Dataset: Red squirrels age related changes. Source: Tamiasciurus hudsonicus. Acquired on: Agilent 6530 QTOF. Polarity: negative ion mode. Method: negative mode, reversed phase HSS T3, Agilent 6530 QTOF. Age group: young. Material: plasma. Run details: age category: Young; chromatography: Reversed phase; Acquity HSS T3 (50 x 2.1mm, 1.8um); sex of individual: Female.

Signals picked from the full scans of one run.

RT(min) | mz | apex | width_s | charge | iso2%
2.37 | 283.067 | 1.6e3 | 4 | - | -
2.42 | 174.957 | 3.9e3 | 14 | - | -
2.45 | 277.084 | 1.3e3 | 4 | - | -
2.47 | 197.023 | 1.4e3 | 10 | - | -
2.49 | 275.054 | 2.2e3 | 4 | - | -
2.50 | 276.083 | 1.4e3 | 10 | - | -
2.51 | 289.944 | 6.8e3 | 8 | - | -
2.51 | 129.019 | 1.6e3 | 17 | - | -
2.52 | 217.030 | 3.5e3 | 9 | - | -
2.52 | 207.046 | 1.9e3 | 16 | - | -
2.52 | 290.008 | 1.8e3 | 3 | - | -
2.52 | 188.092 | 1.3e3 | 6 | - | -
2.52 | 288.934 | 1.3e3 | 3 | - | -
2.52 | 243.011 | 1.1e3 | 7 | - | -
2.52 | 295.051 | 3.9e3 | 5 | - | -
2.52 | 257.078 | 1.3e3 | 5 | - | -
2.53 | 288.937 | 1.7e3 | 7 | - | -
2.53 | 245.114 | 1.4e3 | 4 | - | -
2.54 | 422.155 | 1.6e3 | 5 | - | -
2.55 | 291.941 | 4.6e3 | 8 | 1 | -
2.55 | 216.981 | 2.3e3 | 12 | - | -
2.55 | 290.942 | 1.8e3 | 8 | - | -
2.56 | 260.059 | 4.4e3 | 8 | - | -
2.56 | 344.134 | 3.2e3 | 8 | 1 | -
2.56 | 413.103 | 2.6e3 | 7 | 1 | -
2.56 | 300.046 | 2.5e3 | 10 | - | -
2.56 | 303.078 | 1.4e3 | 5 | - | -
2.56 | 59.013 | 1.3e3 | 7 | - | -
2.56 | 170.009 | 1.2e3 | 5 | - | -
2.56 | 304.116 | 1.2e3 | 7 | - | -
2.56 | 443.140 | 1.1e3 | 6 | - | -
2.56 | 548.146 | 1.1e3 | 6 | - | -
2.57 | 712.220 | 4.8e3 | 6 | 1 | 15
2.57 | 147.045 | 3.8e3 | 4 | - | -
2.57 | 419.117 | 3.6e3 | 8 | 1 | -
2.57 | 419.047 | 3.6e3 | 7 | 1 | 43
2.57 | 445.119 | 3.5e3 | 7 | - | -
2.57 | 200.048 | 3.2e3 | 7 | - | -
2.57 | 294.034 | 3.1e3 | 7 | - | -
2.57 | 583.118 | 3.1e3 | 6 | 1 | -
2.57 | 284.016 | 2.9e3 | 9 | - | -
2.57 | 324.913 | 2.7e3 | 8 | 1 | 92
2.57 | 175.059 | 2.6e3 | 7 | - | -
2.57 | 290.012 | 2.1e3 | 8 | - | -
2.57 | 202.046 | 1.3e3 | 6 | - | -
2.57 | 299.973 | 1.2e3 | 9 | - | -
2.57 | 429.076 | 2.0e3 | 7 | 1 | 13
2.57 | 329.149 | 1.8e3 | 6 | - | -
2.57 | 538.192 | 1.8e3 | 6 | 1 | -
2.57 | 409.092 | 1.4e3 | 8 | - | -
2.57 | 310.001 | 1.4e3 | 10 | - | -
2.57 | 301.066 | 1.1e3 | 8 | - | -
2.59 | 237.065 | 2.3e3 | 9 | - | -
2.59 | 145.064 | 1.2e3 | 7 | - | -
2.63 | 277.082 | 1.7e3 | 9 | - | -
2.64 | 120.996 | 2.2e3 | 12 | - | -
2.71 | 257.819 | 3.0e3 | 26 | - | -
2.72 | 255.822 | 3.2e3 | 27 | - | -
2.72 | 430.155 | 1.3e3 | 13 | - | -
2.73 | 259.816 | 1.1e3 | 27 | - | -
2.73 | 146.940 | 1.1e3 | 20 | - | -
2.76 | 164.943 | 2.0e3 | 12 | - | -
2.77 | 207.051 | 1.3e3 | 6 | - | -
2.77 | 164.939 | 2.0e3 | 42 | - | -
2.81 | 180.973 | 1.4e3 | 19 | - | -
2.82 | 179.044 | 3.2e3 | 4 | - | -
2.82 | 205.839 | 2.4e3 | 57 | - | -
2.82 | 171.067 | 1.2e3 | 4 | - | -
2.82 | 102.956 | 1.4e3 | 58 | - | -
2.82 | 279.057 | 1.2e3 | 6 | - | -
2.83 | 287.088 | 3.6e3 | 6 | 1 | -
2.83 | 277.059 | 3.4e3 | 7 | - | -
2.83 | 241.082 | 1.2e3 | 4 | - | -
2.84 | 207.836 | 1.9e3 | 57 | - | -
2.87 | 259.003 | 1.1e3 | 12 | - | -
2.88 | 291.016 | 2.3e3 | 6 | - | -
2.88 | 96.961 | 1.2e3 | 27 | - | -
2.88 | 87.045 | 1.2e3 | 5 | - | -
2.89 | 280.986 | 1.6e3 | 6 | - | -
2.89 | 259.005 | 1.4e3 | 6 | - | -
2.90 | 223.028 | 2.2e3 | 13 | - | -
2.96 | 73.030 | 2.1e3 | 9 | - | -
2.99 | 145.051 | 1.8e3 | 17 | - | -
3.01 | 161.080 | 6.3e3 | 8 | 1 | -
3.02 | 207.051 | 1.7e3 | 18 | - | -
3.07 | 175.012 | 2.3e3 | 14 | - | -
3.07 | 186.113 | 1.5e3 | 6 | - | -
3.07 | 241.921 | 1.1e3 | 13 | - | -
3.08 | 185.043 | 4.3e3 | 12 | - | -
3.08 | 59.015 | 1.8e3 | 6 | - | -
3.08 | 130.087 | 1.4e3 | 10 | - | -
3.08 | 242.942 | 1.3e3 | 36 | - | -
3.10 | 87.045 | 1.3e3 | 6 | - | -
3.14 | 172.990 | 2.8e3 | 6 | - | -
3.19 | 190.928 | 1.7e3 | 60 | - | -
3.20 | 157.012 | 1.3e3 | 22 | - | -
3.22 | 178.977 | 1.8e3 | 60 | - | -
3.27 | 217.023 | 1.1e3 | 15 | - | -
3.30 | 207.050 | 1.5e3 | 31 | - | -
3.32 | 180.973 | 1.5e3 | 39 | - | -
